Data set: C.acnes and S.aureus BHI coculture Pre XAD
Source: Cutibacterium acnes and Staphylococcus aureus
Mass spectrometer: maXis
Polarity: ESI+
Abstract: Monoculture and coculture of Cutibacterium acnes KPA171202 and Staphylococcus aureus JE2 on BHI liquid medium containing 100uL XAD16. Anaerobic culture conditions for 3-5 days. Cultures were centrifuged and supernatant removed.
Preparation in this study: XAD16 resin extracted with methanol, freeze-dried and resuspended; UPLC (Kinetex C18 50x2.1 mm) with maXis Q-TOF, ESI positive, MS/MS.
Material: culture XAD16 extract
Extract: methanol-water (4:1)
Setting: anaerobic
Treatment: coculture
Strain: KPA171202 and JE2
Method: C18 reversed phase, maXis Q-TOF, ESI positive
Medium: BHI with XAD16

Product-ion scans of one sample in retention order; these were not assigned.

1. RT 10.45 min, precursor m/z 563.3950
strong (>30%): 157.1228 282.2795 299.3042 310.3133 560.5188
medium (5-30%): 115.0777 175.1327 209.1250 215.1662 281.3006 295.1848 309.3289 327.3377 429.2814 560.3857 560.4208 561.3925 561.5092

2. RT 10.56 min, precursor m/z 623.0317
strong (>30%): 477.9890 540.0062 558.0165 623.0320
medium (5-30%): 289.9420 331.9531 351.9608 393.9692 413.9759 415.9715 455.9875 457.9810 475.9928 541.0084
weak (<5%): 287.9464 395.9679 478.9828 559.0176

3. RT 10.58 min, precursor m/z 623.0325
strong (>30%): 477.9897 540.0065 558.0181 623.0339
medium (5-30%): 287.9489 289.9424 329.9613 331.9531 351.9590 373.9634 393.9694 413.9774 415.9732 455.9870 457.9824 475.9938 541.0109
weak (<5%): 352.9466

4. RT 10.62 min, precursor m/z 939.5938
strong (>30%): 939.5933
medium (5-30%): 471.2416 527.3033 528.3030
weak (<5%): 101.0652 176.1368 219.1747 379.1838 415.1667 416.1837 417.1987 472.2414 581.2391 583.2355 639.3040 640.3324 937.5745

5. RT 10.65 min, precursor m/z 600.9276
strong (>30%): 157.1219 215.1636
medium (5-30%): 97.0643 118.0908 158.1252 175.1298 207.1384 233.1743 255.1569 273.2072 295.1902 371.2401 411.2792 417.2523 429.2826 473.3170 487.3287 585.4122

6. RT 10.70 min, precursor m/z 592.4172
strong (>30%): 157.1227 215.1638 310.3135 327.3386 429.2785
medium (5-30%): 115.0794 117.0923 159.1356 233.1763 273.2081 309.3240 353.2265 371.2379 417.2613 430.2906 469.3099 487.3178 527.3550

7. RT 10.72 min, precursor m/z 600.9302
strong (>30%): 157.1213 215.1635
medium (5-30%): 115.0763 117.0926 158.1257 175.1355 177.1187 206.1386 233.1728 235.1611 273.2079 353.2311 371.2402 372.2415 411.2667 429.2848 487.3213 545.3679

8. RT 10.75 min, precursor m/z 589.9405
strong (>30%): 157.1218 213.0769 310.3069 587.5469
medium (5-30%): 99.0828 115.0753 132.1016 158.1259 168.0766 195.0624 215.1644 269.1490 295.1852 309.3246 327.3316 429.2865 533.3831 587.4301

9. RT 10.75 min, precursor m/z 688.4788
strong (>30%): 685.4377 688.4745
medium (5-30%): 175.1358 262.1436 290.1431 308.1531 460.2678 516.3223 576.3499 628.4503 629.4604 686.4529
weak (<5%): 263.1472 407.1841 505.3319 573.3942 576.2720 632.4500

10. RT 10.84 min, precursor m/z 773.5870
strong (>30%): 219.1745 220.1793 773.5832
medium (5-30%): 188.1276 193.0930 249.1111 285.0065 361.2231 455.2910 497.3418 510.3405 715.5090 771.5435
weak (<5%): 132.0981 430.3183 502.1628 511.3600 733.2202

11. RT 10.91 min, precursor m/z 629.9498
strong (>30%): 157.1192 158.1252
medium (5-30%): 117.0933 137.0638 181.0804 215.1619 229.1529 233.1740 245.1323 274.2044 355.0651 371.2361 429.2769 447.2867 469.3230 487.3229 627.4245 627.5336

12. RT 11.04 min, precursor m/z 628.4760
strong (>30%): 157.1230 215.1644
medium (5-30%): 115.0767 117.0887 175.1312 177.1175 206.1386 233.1741 273.2088 295.1866 331.2443 353.2285 371.2438 429.2843 487.3294
weak (<5%): 158.1258 488.3377 545.3610

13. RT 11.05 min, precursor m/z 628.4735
strong (>30%): 157.1223
medium (5-30%): 115.0757 117.0901 158.1262 175.1340 206.1416 215.1640 233.1768 273.2060 291.2136 331.2515 353.2297 371.2390 389.2553 411.2631 429.2814 487.3274 621.4083

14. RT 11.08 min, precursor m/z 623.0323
strong (>30%): 477.9897 540.0058 558.0164 623.0339
medium (5-30%): 287.9481 289.9478 331.9526 351.9630 352.9467 391.9744 393.9693 413.9791 415.9773 455.9907 457.9870 475.9937 541.0068 559.0237

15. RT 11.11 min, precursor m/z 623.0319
strong (>30%): 477.9902 540.0062 558.0182 623.0340
medium (5-30%): 269.9354 289.9424 331.9554 351.9567 353.9586 391.9788 393.9702 413.9768 415.9696 455.9898 457.9883 475.9946 478.9922 541.0095

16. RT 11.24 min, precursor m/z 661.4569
strong (>30%): 157.1239 661.4597
medium (5-30%): 117.0928 206.1488 209.2068 215.1647 215.1968 291.2341 313.1980 317.0826 354.2343 371.2424 429.2645 495.2894 602.4624 607.3868 659.3873 659.4755

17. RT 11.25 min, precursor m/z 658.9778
strong (>30%): 115.0768 157.1240 215.1650
medium (5-30%): 98.9876 99.0812 117.0931 158.1301 193.1245 206.1392 216.1689 233.1745 273.2061 296.1982 371.2433 429.2847 430.2777 487.3171 527.3448

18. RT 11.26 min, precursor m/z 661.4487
strong (>30%): 661.4506
medium (5-30%): 157.1217 215.1653
weak (<5%): 99.0823 115.0770 117.0939 132.1021 158.1275 206.1353 371.2373 429.2803 430.2908 487.3156 495.2737 551.3237 607.3853 659.4880 659.5243

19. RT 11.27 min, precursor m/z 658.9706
strong (>30%): 157.1219 215.1653
medium (5-30%): 99.0809 158.1261 175.1345 177.1237 206.1362 216.1690 233.1687 255.1599 273.2045 295.1838 331.2451 353.2289 371.2340 411.2672 429.2825 469.3119

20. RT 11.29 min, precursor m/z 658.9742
strong (>30%): 157.1221 206.1390
medium (5-30%): 99.0837 115.0771 117.0930 175.1353 177.1177 215.1650 233.1730 264.1825 273.2053 295.1906 353.2326 371.2384 411.2684 429.2872 469.3123 487.3227

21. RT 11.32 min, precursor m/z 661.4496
strong (>30%): 661.4489
medium (5-30%): 157.1234
weak (<5%): 115.0770 158.1265 177.1188 206.1405 215.1608 233.1768 235.1613 273.2063 371.2416 411.2687 429.2781 487.3253 527.3605 585.4009 659.5079

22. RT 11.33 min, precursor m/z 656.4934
strong (>30%): 157.1235 215.1658
medium (5-30%): 115.0800 117.0893 175.1348 206.1422 216.1629 233.1747 235.1620 273.2054 295.1877 353.2416 371.2452 429.2834 430.2881 487.3235 545.3725 643.4553

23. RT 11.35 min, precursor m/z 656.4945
strong (>30%): 157.1227 215.1660
medium (5-30%): 99.0820 115.0745 132.1076 158.1242 177.1193 206.1400 233.1744 255.1564 273.2033 274.2065 331.2442 353.2253 371.2425 429.2831 487.3279 585.4012

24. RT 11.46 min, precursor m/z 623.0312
strong (>30%): 393.9682 477.9896 540.0056 558.0188 623.0333
medium (5-30%): 269.9349 287.9441 289.9416 329.9622 331.9482 351.9574 395.9663 413.9774 415.9724 455.9868 457.9881 475.9885 541.0038

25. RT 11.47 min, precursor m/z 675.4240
strong (>30%): 675.4219
medium (5-30%): 129.1025 166.0864 171.0787 173.0880 212.1020 229.1557 325.1090 391.2655 571.6364 673.5082

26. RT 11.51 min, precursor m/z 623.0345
strong (>30%): 477.9886 540.0040 558.0158 623.0312
medium (5-30%): 204.9724 331.9475 351.9580 393.9721 395.9668 413.9837 415.9774 455.9898 457.9906 475.9884 478.9935 494.0054 541.0161 602.0320

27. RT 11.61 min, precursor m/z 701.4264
strong (>30%): 701.4327
medium (5-30%): 109.0946 373.2612
weak (<5%): 149.1241 182.0921 191.1390 320.1837 323.0920 429.2793 611.0523 699.4158

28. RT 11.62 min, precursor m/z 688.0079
strong (>30%): 157.1253 177.1149 206.1387 215.1629
medium (5-30%): 233.1729 244.1073 273.1579 331.2557 371.2168 429.2711 429.3028 469.3202 487.3384 527.3619 545.3653 643.4492 685.4187 686.4360

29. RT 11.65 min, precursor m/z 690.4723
strong (>30%): 690.4714
medium (5-30%): 157.1225
weak (<5%): 115.0733 175.1332 177.1154 206.1410 215.1631 233.1743 235.1611 255.1585 273.2050 295.1871 371.2390 429.2823 430.2863 487.3195 528.3564 688.5123

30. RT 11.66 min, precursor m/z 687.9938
strong (>30%): 157.1230 215.1652
medium (5-30%): 115.0745 117.0900 158.1272 177.1212 206.1373 233.1752 235.1587 273.2045 353.2316 371.2433 429.2787 430.2861 621.4196 679.4662 685.4338 686.4449

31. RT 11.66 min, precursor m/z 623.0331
strong (>30%): 475.9977 477.9898 540.0040 623.0333
medium (5-30%): 269.9390 291.9385 331.9595 349.9658 352.9538 353.9507 373.9709 393.9676 395.9631 413.9733 415.9708 455.9868 541.0181 558.0159

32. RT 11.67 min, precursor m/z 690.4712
strong (>30%): 690.4722
medium (5-30%): 157.1236
weak (<5%): 115.0785 158.1267 177.1199 206.1385 215.1636 235.1638 255.1560 273.2104 353.2283 371.2419 429.2848 487.3176 488.3248 545.3824 688.4771 688.5114

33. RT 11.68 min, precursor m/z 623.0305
strong (>30%): 540.0067 623.0333
medium (5-30%): 287.9586 309.9553 349.9637 351.9637 393.9692 395.9802 413.9777 414.9713 415.9713 455.9810 475.9902 477.9890 541.0132 558.0123 621.4212
weak (<5%): 457.9843

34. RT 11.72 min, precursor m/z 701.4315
strong (>30%): 701.4310
medium (5-30%): 699.4149
weak (<5%): 140.0665 172.1308 189.0874 302.0977 303.2631 372.1126 393.0656 614.5540 698.9437

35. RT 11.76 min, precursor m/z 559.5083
strong (>30%): 557.4294 559.5098
medium (5-30%): 124.0841 198.1772 251.0417 378.1037 416.1725 428.1680 557.2679

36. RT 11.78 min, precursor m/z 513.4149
strong (>30%): 513.4193
medium (5-30%): 192.9670 205.0974 217.9889 226.0918 354.0941 374.1846 470.3236 480.3051

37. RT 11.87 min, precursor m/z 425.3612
strong (>30%): 425.3603
medium (5-30%): 217.0552 223.0949 292.1639 423.1626
weak (<5%): 192.1092 365.2030 377.2235 392.1282

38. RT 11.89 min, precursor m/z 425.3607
strong (>30%): 425.3612
medium (5-30%): 157.1375
weak (<5%): 215.0751 282.2859 351.2325 423.2139

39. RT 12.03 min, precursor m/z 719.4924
strong (>30%): 719.4918
medium (5-30%): 115.0727 157.1219 215.1601 216.1669 233.1727 429.2932 717.4443
weak (<5%): 158.1313 206.1393 273.2067 353.2205 354.2344 371.2362 488.3176 505.3364 585.3956 717.3563

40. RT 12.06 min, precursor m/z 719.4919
strong (>30%): 719.4922
medium (5-30%): 157.1231 215.1647
weak (<5%): 99.0771 158.1240 175.1328 177.1170 255.1533 313.1965 353.2228 371.2423 389.2480 429.2805 430.2829 487.3279 527.3539 680.9833 703.5176

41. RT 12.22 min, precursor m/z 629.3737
strong (>30%): 150.0881 195.1042 219.0681 242.0755 335.0686 396.1814 589.0222

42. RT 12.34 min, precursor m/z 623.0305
strong (>30%): 477.9882 540.0102 623.0289
medium (5-30%): 200.0354 242.9305 267.1281 291.9362 329.9680 331.9585 342.1843 393.9785 413.9660 415.9648 455.9827 475.9933 558.0311 583.0028 621.4247

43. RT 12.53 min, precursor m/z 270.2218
strong (>30%): 169.0886 225.1625 226.1472
medium (5-30%): 98.0614 112.0772 126.0894 140.1078 167.1196 168.1062 196.1351 207.1516 210.1174 224.1282 230.1207 270.2225
weak (<5%): 96.0813 151.0632 212.1267

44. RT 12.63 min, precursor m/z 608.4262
strong (>30%): 608.4250
medium (5-30%): 239.0969 355.0709
weak (<5%): 167.0544 167.0919 201.0069 225.0526 282.2794 284.9933 285.0208 299.0657 323.0847 355.1397 356.0719 586.5449 606.4182

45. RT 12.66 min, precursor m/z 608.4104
strong (>30%): 299.0656 355.0707
medium (5-30%): 134.0213 150.0570 239.0831 239.1097 240.0767 240.9783 268.9290 356.0564 356.0797 357.0581 387.0857 397.0046 458.2032 563.2734 606.3433 606.4387

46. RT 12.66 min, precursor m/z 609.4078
strong (>30%): 239.0977 299.0751 355.0792 356.0721 607.5455
medium (5-30%): 108.0644 167.0432 179.1051 239.0689 248.1769 285.0490 299.0226 300.0648 357.0313 357.0901 373.0847 401.0214 415.0427

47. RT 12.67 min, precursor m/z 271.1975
strong (>30%): 168.1035 225.1588 226.1474
medium (5-30%): 138.0964 140.1070 166.1067 167.0837 167.1211 169.0494 169.0860 180.1416 207.1488 212.1267 225.1071 227.1444 227.1837 230.1361 269.1862

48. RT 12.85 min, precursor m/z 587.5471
strong (>30%): 587.5502
medium (5-30%): 313.0261 455.0864 585.5211
weak (<5%): 99.0454 106.9649 297.0487 362.2029 417.1357

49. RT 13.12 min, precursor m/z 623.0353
strong (>30%): 477.9924 540.0098 558.0215 623.0358
medium (5-30%): 287.9497 289.9468 331.9571 351.9605 353.9570 393.9738 413.9791 415.9737 455.9900 457.9870 475.9970 541.0111
weak (<5%): 373.9646 478.9926

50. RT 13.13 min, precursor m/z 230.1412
strong (>30%): 124.0874 230.1419
medium (5-30%): 107.0630 140.0629 148.0874 149.0833 172.0854 189.1176
weak (<5%): 112.9051 119.9754 130.9267 131.0619 133.0798 147.0902 156.8894 174.0603 191.1017 227.9323

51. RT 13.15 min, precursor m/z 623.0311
strong (>30%): 477.9915 540.0075 558.0178 623.0347
medium (5-30%): 289.9464 331.9550 351.9633 353.9556 393.9726 413.9777 415.9725 455.9903 457.9862 475.9951 541.0092
weak (<5%): 287.9476 291.9409 373.9682

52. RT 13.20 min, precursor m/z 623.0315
strong (>30%): 477.9901 540.0056 558.0168 623.0314
medium (5-30%): 289.9450 331.9548 351.9595 393.9708 413.9785 415.9751 455.9877 457.9848 475.9924 541.0099
weak (<5%): 353.9560 478.9918 559.0198

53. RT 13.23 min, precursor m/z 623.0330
strong (>30%): 477.9905 540.0062 558.0176 623.0322
medium (5-30%): 331.9530 351.9606 393.9708 413.9775 415.9730 455.9878 457.9808 475.9937 541.0076
weak (<5%): 289.9453 291.9402 373.9661 478.9902 559.0247

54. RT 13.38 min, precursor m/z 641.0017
strong (>30%): 127.0839 134.0244 190.0889 229.1549 230.1600 244.1313 250.9366 451.7846 523.9093 529.7293 542.7559 547.6047 557.2117 558.9378 602.0283 603.0380 604.0353 622.0284

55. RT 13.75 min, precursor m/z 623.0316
strong (>30%): 477.9900 540.0059 558.0169 623.0324
medium (5-30%): 289.9437 329.9597 331.9542 351.9616 393.9709 413.9775 415.9730 455.9879 457.9839 475.9943 541.0090
weak (<5%): 287.9486 291.9389 478.9863

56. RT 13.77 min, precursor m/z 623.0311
strong (>30%): 477.9897 540.0069 558.0170 623.0325
medium (5-30%): 289.9447 331.9549 351.9601 353.9547 393.9712 413.9778 415.9733 455.9877 457.9828 475.9931 541.0101
weak (<5%): 269.9368 373.9640 395.9697

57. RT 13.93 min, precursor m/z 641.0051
strong (>30%): 602.0214
medium (5-30%): 127.0815 212.1418 267.1202 274.0856 303.9603 367.8344 455.9930 558.0143 603.0122

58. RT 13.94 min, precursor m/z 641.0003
strong (>30%): 602.0247
medium (5-30%): 385.0462 410.9228 567.8908 603.0279
